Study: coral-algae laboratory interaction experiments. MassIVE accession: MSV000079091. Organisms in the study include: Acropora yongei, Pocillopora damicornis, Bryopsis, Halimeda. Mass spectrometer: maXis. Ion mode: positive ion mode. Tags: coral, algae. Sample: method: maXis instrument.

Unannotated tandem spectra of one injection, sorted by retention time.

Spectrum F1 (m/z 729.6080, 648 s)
Product m/z: 147.043 164.116 226.953 237.109 291.194 305.169 306.263 319.236 401.290 402.290 419.371 431.344 447.407 480.567 529.446 543.466 546.471 577.425 686.441 727.491 727.569 727.608
I(rel): 61 67 65 64 67 63 76 67 73 71 61 100 67 72 61 72 67 71 72 100 64 76

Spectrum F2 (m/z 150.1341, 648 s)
Product m/z: 90.083 105.952 106.063 110.054 120.078 120.143 121.084 122.095 131.900 132.082 133.077 133.093 134.087 134.955 135.101 136.098 136.101 136.111 137.056 137.984 148.096
I(rel): 23 25 22 21 18 4 21 30 8 34 25 28 39 27 100 27 23 34 18 13 20

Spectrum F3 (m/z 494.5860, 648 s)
Product m/z: 135.008 137.063 158.961 214.242 224.166 226.945 242.288 256.271 270.325 302.024 302.999 321.844 330.885 357.200 365.104 376.208 405.067 407.837 474.536 474.944 492.491 492.543
I(rel): 23 23 100 21 20 74 37 19 40 21 20 19 21 23 32 24 22 22 21 21 32 50

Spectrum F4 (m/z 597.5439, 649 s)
Product m/z: 174.943 178.116 245.127 291.184 324.897 385.185 391.977 409.336 426.663 430.904 432.399 436.847 466.171 473.407 533.278 557.533 566.910 578.539 583.494 594.466 594.677 595.387
I(rel): 46 46 46 45 49 45 51 55 43 68 61 56 44 52 46 44 49 60 54 52 61 100

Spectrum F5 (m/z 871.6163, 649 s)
Product m/z: 107.965 126.088 158.971 217.126 226.958 235.154 249.156 333.203 363.272 469.750 503.396 571.468 593.277 595.305 603.498 651.283 667.791 671.706 805.833 811.793 867.733 869.419
I(rel): 33 34 35 52 44 34 41 43 38 40 33 39 100 34 35 40 43 33 49 36 35 37

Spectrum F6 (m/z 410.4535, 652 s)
Product m/z: 107.957 121.095 122.942 140.959 158.154 222.900 235.121 240.928 249.137 250.237 256.268 269.310 277.139 310.150 315.054 324.332 348.324 351.198 371.155 376.382 391.171 394.288
I(rel): 47 54 16 45 100 39 54 37 36 37 35 51 31 28 37 30 28 44 35 42 64 31

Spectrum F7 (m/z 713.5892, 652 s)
Product m/z: 158.969 306.255 347.312 433.347 445.353 465.768 473.388 474.225 475.360 488.836 527.477 545.479 556.830 560.491 575.444 627.537 628.558 645.250 679.541 711.540 711.739 713.590
I(rel): 40 37 39 40 44 46 62 38 39 44 49 39 49 43 41 67 42 38 39 100 37 86

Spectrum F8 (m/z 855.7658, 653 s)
Product m/z: 111.059 147.122 158.958 183.093 193.141 209.083 226.944 227.108 248.105 270.970 273.105 305.175 307.170 438.227 447.358 532.442 546.494 573.481 615.507 693.789 696.748 728.076
I(rel): 67 78 59 74 83 71 71 70 65 77 83 62 65 57 67 72 65 84 61 68 100 72

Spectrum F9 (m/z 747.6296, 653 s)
Product m/z: 124.085 158.957 169.099 226.948 235.120 293.260 387.189 392.744 431.395 433.401 475.402 479.120 506.451 516.477 543.523 545.466 546.513 583.397 709.378 745.531 745.590 745.613
I(rel): 28 30 31 100 32 30 27 31 31 27 36 30 34 36 27 30 27 32 36 38 39 46

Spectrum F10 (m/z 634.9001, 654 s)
Product m/z: 129.057 145.094 158.965 203.064 203.138 226.951 243.945 291.234 294.943 320.266 327.332 349.047 362.926 461.281 473.387 475.407 531.452 571.509 593.482 613.518 632.389 632.536
I(rel): 17 15 39 17 14 100 13 17 16 13 17 15 20 14 19 25 14 30 14 13 14 23

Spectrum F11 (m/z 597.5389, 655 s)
Product m/z: 184.069 226.960 248.215 259.982 268.293 323.047 323.226 329.252 344.231 347.207 347.928 385.298 420.329 463.397 471.203 532.506 552.349 573.442 594.597 595.366 595.409 595.492
I(rel): 60 77 61 56 57 60 79 58 56 54 65 56 63 53 57 58 56 53 58 100 86 68

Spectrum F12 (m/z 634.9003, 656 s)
Product m/z: 55.940 109.061 125.057 149.123 158.963 167.065 192.159 226.745 226.951 227.960 271.120 296.305 362.932 422.396 430.862 450.908 459.403 465.433 571.494 580.495 631.522 632.521
I(rel): 17 13 14 14 21 13 13 14 100 14 14 14 19 13 14 13 18 14 49 14 20 16

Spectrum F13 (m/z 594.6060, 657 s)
Product m/z: 109.101 135.107 172.117 175.143 219.184 243.260 279.187 282.340 324.353 351.220 369.154 436.498 462.341 464.824 475.372 493.223 562.869 591.419 591.520 592.542 592.666 592.708
I(rel): 56 50 60 60 55 51 50 56 49 66 51 56 54 51 51 63 67 59 100 89 57 50

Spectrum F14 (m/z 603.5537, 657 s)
Product m/z: 129.982 133.070 158.966 193.084 226.953 226.985 233.155 265.970 319.270 398.828 431.329 435.393 446.268 487.395 490.375 501.395 541.460 567.861 583.450 591.300 601.441 601.476
I(rel): 60 68 100 68 94 93 56 78 67 73 67 63 58 54 58 62 58 56 60 57 59 97

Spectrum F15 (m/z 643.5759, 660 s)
Product m/z: 122.095 167.066 169.086 262.251 272.180 274.020 280.249 282.186 499.386 518.511 519.489 545.467 571.514 572.512 572.839 573.515 574.523 575.487 640.406 641.312 641.547 643.579
I(rel): 53 34 30 27 30 27 27 27 27 31 26 38 39 60 27 94 56 36 27 28 100 92

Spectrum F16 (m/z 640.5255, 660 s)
Product m/z: 121.104 203.102 207.111 218.914 243.940 251.213 271.115 297.039 320.281 391.042 480.830 499.454 518.502 519.467 571.504 571.636 572.506 573.516 573.872 574.517 582.636 638.608
I(rel): 6 8 7 7 7 8 7 6 6 6 11 12 7 7 100 11 39 25 6 14 7 8

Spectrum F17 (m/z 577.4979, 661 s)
Product m/z: 163.076 222.903 226.954 254.296 275.176 282.106 282.333 303.287 330.997 398.878 444.892 447.357 455.226 461.365 476.350 484.880 510.560 511.320 574.514 575.412 575.453 575.519
I(rel): 12 15 17 24 14 14 12 13 13 18 12 17 13 14 13 13 13 12 100 19 15 55

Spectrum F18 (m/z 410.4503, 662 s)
Product m/z: 99.095 109.098 109.130 110.104 129.992 140.971 148.959 155.062 158.154 159.155 186.989 250.193 283.102 307.171 331.298 339.124 343.142 343.193 365.215 372.152 408.099 408.239
I(rel): 35 33 40 33 23 57 27 45 100 33 19 37 37 36 28 19 30 25 41 26 20 26

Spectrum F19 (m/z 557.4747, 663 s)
Product m/z: 137.056 158.962 160.963 216.925 226.954 240.922 245.068 255.285 271.937 314.186 333.188 347.286 357.136 382.821 469.263 499.443 520.573 529.466 549.153 554.370 554.430 554.862
I(rel): 55 77 48 100 86 88 58 48 55 51 57 52 61 53 53 53 49 65 53 66 70 52

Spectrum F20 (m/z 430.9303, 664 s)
Product m/z: 94.083 136.944 158.964 161.021 184.974 193.088 226.952 227.959 229.102 238.253 239.769 243.068 261.106 309.265 311.142 315.153 327.117 343.189 359.244 401.147 429.292 429.320
I(rel): 27 19 100 16 22 13 18 21 15 18 16 17 16 20 17 16 12 14 19 20 22 21

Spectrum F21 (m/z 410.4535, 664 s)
Product m/z: 90.008 113.030 123.051 135.004 144.140 158.157 158.182 159.152 159.177 167.135 171.039 173.115 173.181 233.077 240.921 253.152 322.330 342.155 364.194 371.151 381.223 381.324
I(rel): 22 39 32 24 27 100 27 19 22 12 12 28 22 18 26 22 28 27 23 47 25 23

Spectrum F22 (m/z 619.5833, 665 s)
Product m/z: 158.959 159.963 180.122 213.026 221.114 226.953 271.010 291.181 305.222 349.301 349.357 359.302 377.296 433.362 445.312 449.374 469.276 500.226 585.557 599.469 616.543 617.543
I(rel): 27 28 37 28 29 30 29 29 32 30 34 32 33 31 37 34 28 29 32 32 37 100

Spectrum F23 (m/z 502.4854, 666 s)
Product m/z: 91.983 121.094 158.961 195.142 238.963 245.894 263.128 322.701 322.876 323.874 331.891 345.843 349.918 382.864 424.261 433.356 437.359 471.221 485.344 486.334 487.326 500.493
I(rel): 62 92 59 79 87 77 62 74 62 75 57 70 61 64 61 66 100 72 95 100 70 61

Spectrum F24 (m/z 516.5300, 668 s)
Product m/z: 151.110 226.948 243.919 264.941 270.318 281.917 303.171 360.298 381.309 395.147 400.226 405.393 446.414 447.464 449.195 465.042 482.512 512.320 514.365 514.411 514.492 514.803
I(rel): 42 100 43 43 48 68 53 45 53 42 58 46 41 45 47 42 40 40 40 43 48 44

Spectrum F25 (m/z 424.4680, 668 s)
Product m/z: 102.092 115.051 152.142 172.172 186.209 198.187 198.212 200.191 222.913 240.924 242.278 252.273 257.275 261.200 270.304 300.886 328.683 334.247 377.043 382.176 421.196 422.426
I(rel): 46 36 50 51 36 48 41 100 38 80 39 47 48 36 36 36 37 41 36 39 37 96

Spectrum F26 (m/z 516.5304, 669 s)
Product m/z: 107.962 107.978 125.130 144.107 169.162 174.965 217.933 245.075 270.316 277.136 316.238 320.794 325.164 330.173 374.238 379.394 404.376 414.842 447.295 451.860 479.257 514.415
I(rel): 98 65 64 85 69 88 76 85 100 90 69 97 71 64 64 76 65 76 78 79 69 83

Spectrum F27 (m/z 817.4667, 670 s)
Product m/z: 84.998 112.154 122.068 158.958 184.066 221.149 226.952 257.104 270.328 271.186 294.939 295.190 335.234 435.310 547.502 574.494 589.502 600.365 619.558 753.508 814.569 815.609
I(rel): 11 7 7 17 7 8 100 8 9 8 12 9 7 8 8 11 7 7 8 7 7 7

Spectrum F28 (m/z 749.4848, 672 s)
Product m/z: 130.159 151.077 155.022 158.967 166.098 179.067 226.953 228.119 250.142 253.142 270.983 377.250 406.934 475.377 494.573 529.503 542.500 574.566 745.568 746.840 747.832 747.840
I(rel): 18 18 16 100 16 19 78 18 17 19 17 19 21 17 33 19 22 21 19 66 40 24

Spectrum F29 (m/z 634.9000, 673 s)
Product m/z: 158.961 170.078 226.953 228.005 265.176 279.141 360.307 368.104 389.298 431.366 432.351 496.568 503.397 504.419 518.411 520.568 532.356 545.427 571.502 571.565 631.512 632.118
I(rel): 15 14 100 21 16 15 14 14 15 21 18 15 19 14 15 19 13 15 38 14 15 15

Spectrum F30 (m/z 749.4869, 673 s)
Product m/z: 130.171 158.963 158.990 160.978 161.018 199.159 226.953 270.975 363.280 445.353 478.378 494.557 504.428 573.562 576.499 638.791 709.377 711.384 713.139 745.618 746.842 747.866
I(rel): 21 58 20 20 16 15 100 16 21 35 17 26 17 15 16 17 23 18 19 29 23 22

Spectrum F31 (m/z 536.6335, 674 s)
Product m/z: 76.088 123.119 132.987 158.961 162.132 198.164 200.201 226.956 246.236 254.286 268.304 282.313 284.300 296.291 318.212 364.216 435.211 446.351 465.540 492.553 493.561 520.539
I(rel): 20 26 18 19 18 19 18 32 22 100 24 54 18 18 23 20 18 29 18 48 22 28

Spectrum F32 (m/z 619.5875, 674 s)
Product m/z: 175.954 219.093 249.184 250.252 251.209 262.265 265.963 278.264 281.935 286.864 333.189 348.899 462.465 504.927 543.471 545.487 601.531 616.517 616.554 617.404 617.457 617.556
I(rel): 23 27 22 25 21 42 26 25 27 23 22 22 25 21 27 25 21 64 65 26 35 100

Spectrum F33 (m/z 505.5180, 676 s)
Product m/z: 97.103 105.073 109.096 119.082 133.100 135.114 137.051 158.956 159.962 165.167 175.046 216.929 228.227 301.209 323.333 348.925 367.147 471.432 471.470 503.318 503.349 503.735
I(rel): 44 50 31 39 38 44 35 35 31 33 40 35 37 52 36 36 40 33 35 59 100 39

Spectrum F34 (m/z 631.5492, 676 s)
Product m/z: 123.044 158.973 211.049 224.095 226.953 362.932 363.010 389.328 391.312 405.275 406.208 431.337 432.342 433.359 446.381 477.399 559.502 561.474 571.335 628.425 629.243 629.527
I(rel): 13 14 17 13 100 17 13 13 13 13 13 32 15 12 13 12 13 12 16 12 13 41

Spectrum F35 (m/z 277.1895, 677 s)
Product m/z: 118.996 131.965 133.990 167.082 169.968 171.972 179.962 196.005 205.771 212.010 212.048 222.010 234.120 236.092 247.122 254.055 263.148 275.114
I(rel): 58 29 43 51 35 32 91 48 5 50 35 100 36 36 39 39 48 34

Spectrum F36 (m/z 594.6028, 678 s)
Product m/z: 147.007 157.124 163.137 230.924 243.236 251.169 254.299 287.151 307.255 313.120 320.953 326.025 352.351 418.239 420.278 455.469 527.414 555.438 575.193 576.543 591.537 592.678
I(rel): 92 75 75 65 63 65 72 63 100 70 67 68 78 70 68 93 67 75 75 68 65 100

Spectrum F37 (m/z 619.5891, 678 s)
Product m/z: 137.021 158.956 163.038 179.109 199.171 226.943 262.248 280.263 307.195 331.266 357.833 461.347 501.415 517.412 595.870 603.563 616.535 617.283 617.476 617.542 617.625 617.693
I(rel): 15 14 16 13 15 14 22 13 13 15 17 14 14 15 15 13 16 13 24 100 23 16

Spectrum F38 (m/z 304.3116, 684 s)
Product m/z: 62.973 91.054 133.957 198.125 212.237 284.176
I(rel): 4 29 26 24 100 44

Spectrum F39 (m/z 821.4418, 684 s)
Product m/z: 155.166 158.099 158.202 158.966 161.106 162.120 163.127 164.146 184.085 201.108 226.955 277.184 278.138 350.926 405.330 502.869 628.066 685.435 686.421 686.471 688.440 809.494
I(rel): 22 27 30 21 51 21 22 32 25 22 48 33 25 24 23 20 21 100 41 29 23 22

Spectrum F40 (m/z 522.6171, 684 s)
Product m/z: 97.062 109.098 116.074 123.072 133.991 137.128 149.135 180.961 191.066 265.108 271.320 282.312 298.297 306.299 344.862 353.138 358.324 402.310 437.341 515.426 520.322 520.581
I(rel): 31 25 31 23 29 22 32 28 26 30 21 27 27 22 21 24 22 21 26 24 24 100

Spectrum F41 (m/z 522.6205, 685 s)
Product m/z: 133.106 147.119 155.146 179.834 211.028 226.955 270.317 271.320 276.787 313.203 320.176 325.270 338.318 383.769 390.843 453.148 462.507 494.553 518.898 519.564 520.581 520.641
I(rel): 23 27 30 26 22 22 47 21 21 21 25 25 20 19 20 21 19 27 22 22 100 51

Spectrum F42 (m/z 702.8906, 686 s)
Product m/z: 122.097 165.059 198.091 226.952 292.290 300.888 361.152 362.928 363.934 389.324 430.911 446.305 454.881 501.403 513.392 519.433 569.504 571.505 572.518 617.472 700.578 700.670
I(rel): 15 18 16 100 20 17 18 34 16 18 19 15 15 20 18 16 20 23 22 18 16 16

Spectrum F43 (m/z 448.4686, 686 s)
Product m/z: 119.127 142.901 158.968 160.982 175.032 178.989 191.074 197.177 219.128 229.041 259.018 296.315 311.148 334.350 337.108 352.816 359.280 387.212 387.267 389.190 432.283 445.234
I(rel): 67 82 92 57 51 73 84 100 82 71 55 73 80 71 55 43 61 94 59 65 80 88

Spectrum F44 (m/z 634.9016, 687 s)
Product m/z: 97.097 158.961 201.017 226.951 265.969 294.943 335.289 344.168 366.293 366.891 394.827 431.361 499.490 502.489 516.428 534.480 569.318 571.502 571.588 631.520 632.568 633.158
I(rel): 10 24 9 100 10 17 9 10 10 13 10 12 10 12 10 12 10 71 11 12 12 13

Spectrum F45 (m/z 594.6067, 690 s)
Product m/z: 130.006 158.962 176.106 183.135 251.119 261.216 265.967 267.091 293.272 311.283 322.342 326.966 402.827 403.378 407.188 462.172 473.387 484.281 557.305 577.963 592.338 592.668
I(rel): 68 91 72 75 71 66 72 72 75 63 65 68 68 68 83 65 71 68 68 75 66 100

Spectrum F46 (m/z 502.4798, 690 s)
Product m/z: 90.979 125.097 151.075 158.965 227.946 230.924 240.910 289.214 291.131 322.849 322.874 324.863 338.898 366.935 405.197 433.274 485.279 487.366 488.521 499.584 500.543 502.480
I(rel): 43 55 39 100 54 87 41 49 41 50 46 40 50 61 48 41 46 42 43 42 46 55

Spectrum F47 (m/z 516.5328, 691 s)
Product m/z: 131.074 135.002 174.942 175.948 182.098 226.960 242.097 242.285 242.936 243.954 260.234 320.289 334.855 382.290 385.164 387.172 408.924 412.086 421.332 450.025 481.333 513.409
I(rel): 51 51 89 64 100 92 52 52 79 75 98 67 67 72 74 90 51 62 52 82 61 61

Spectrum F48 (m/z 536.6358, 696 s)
Product m/z: 126.135 128.953 129.990 135.001 209.072 240.277 254.290 263.082 265.956 282.317 296.350 324.336 330.994 417.380 445.303 492.545 493.554 494.529 495.364 495.585 520.550 533.573
I(rel): 23 24 24 22 22 39 93 24 48 74 23 22 23 21 30 100 57 44 24 21 31 21

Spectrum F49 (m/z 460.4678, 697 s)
Product m/z: 121.106 129.988 142.968 161.099 162.135 197.125 205.155 254.302 256.272 257.932 294.113 308.329 321.314 322.380 323.352 332.316 349.197 401.287 443.309 457.337 458.453 458.488
I(rel): 33 45 37 37 36 37 48 37 35 50 38 41 36 36 43 35 39 34 40 34 100 46

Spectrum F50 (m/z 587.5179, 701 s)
Product m/z: 106.956 136.080 226.988 249.140 265.960 308.307 316.948 431.305 434.183 449.260 474.411 483.208 501.453 515.260 521.516 525.465 545.524 567.473 567.601 572.962 585.393 585.482
I(rel): 11 14 11 11 11 10 13 11 10 12 10 9 11 10 11 10 9 12 10 10 17 100

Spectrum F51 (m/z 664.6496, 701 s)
Product m/z: 94.071 121.098 127.070 152.149 158.963 180.106 215.115 226.953 251.166 255.933 258.283 265.182 280.298 326.038 362.929 405.329 450.364 451.217 601.568 650.766 661.560 662.559
I(rel): 37 44 40 37 46 100 42 78 38 35 35 38 63 40 64 38 42 36 45 39 87 78

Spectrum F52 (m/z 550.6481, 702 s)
Product m/z: 109.111 123.035 123.110 146.992 165.080 174.938 193.153 201.159 226.248 230.920 233.236 241.276 242.284 254.280 268.323 280.315 281.818 282.314 298.366 313.175 464.512 506.582
I(rel): 38 35 32 45 32 37 36 33 39 33 57 40 36 100 35 35 32 79 41 33 40 32

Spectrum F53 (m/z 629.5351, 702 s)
Product m/z: 107.044 137.054 167.066 226.955 265.960 271.065 362.925 417.319 422.943 431.344 445.356 446.403 491.481 513.294 519.448 560.476 561.505 579.553 613.558 626.638 627.475 627.624
I(rel): 44 49 41 100 46 41 74 42 49 47 70 43 42 53 42 42 47 48 42 41 70 48

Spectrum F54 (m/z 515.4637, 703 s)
Product m/z: 90.985 96.937 104.981 106.952 123.108 158.969 175.947 205.116 226.956 235.134 242.257 243.946 278.159 311.133 362.360 373.165 381.189 414.850 447.114 512.850 513.351 513.428
I(rel): 63 78 77 60 60 62 60 60 72 57 78 62 69 62 63 62 58 57 68 100 75 66

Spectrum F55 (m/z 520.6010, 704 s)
Product m/z: 109.111 134.994 162.936 221.146 270.320 285.186 296.237 362.855 381.976 389.132 397.214 413.279 451.272 456.235 464.520 465.510 481.963 517.273 517.341 517.379 517.512 518.334
I(rel): 36 32 38 43 37 42 37 50 36 43 46 35 33 33 100 40 33 40 37 65 34 37

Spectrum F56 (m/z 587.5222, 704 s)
Product m/z: 134.997 159.134 192.962 226.960 227.957 268.968 277.168 301.244 316.237 352.216 398.181 434.900 466.867 494.916 498.390 533.388 534.822 584.421 585.383 585.418 585.487 585.557
I(rel): 64 64 58 65 65 70 58 68 61 67 74 65 87 64 64 67 64 93 64 100 84 84

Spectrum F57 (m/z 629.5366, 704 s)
Product m/z: 158.965 196.115 218.925 226.956 329.259 389.285 391.328 404.879 431.359 432.341 446.365 447.386 501.435 557.479 558.458 564.469 581.349 611.497 612.542 612.554 613.495 627.570
I(rel): 37 24 25 100 29 26 24 30 46 26 29 23 24 26 23 26 26 41 24 34 30 27

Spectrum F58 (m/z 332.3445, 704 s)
Product m/z: 72.099 72.964 129.981 185.125 197.977 240.270 241.276 249.106 252.753 280.778 287.153
I(rel): 40 5 100 35 35 79 29 34 34 25 24

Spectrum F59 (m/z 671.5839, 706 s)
Product m/z: 107.064 158.971 168.072 181.041 192.112 207.133 226.954 235.093 251.011 315.265 379.907 403.850 445.380 459.259 527.494 541.455 542.490 573.551 605.540 669.557 669.617 669.924
I(rel): 53 52 62 47 60 49 90 54 55 49 47 46 68 54 56 86 48 60 51 100 62 65

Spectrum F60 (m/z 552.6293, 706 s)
Product m/z: 66.924 157.186 194.079 226.252 226.954 231.177 253.107 254.281 256.260 270.318 281.934 282.314 339.159 351.242 430.903 464.554 467.309 468.543 487.341 534.632 550.629 552.624
I(rel): 28 27 29 32 28 28 39 66 49 49 26 34 29 27 26 46 26 30 28 26 100 60
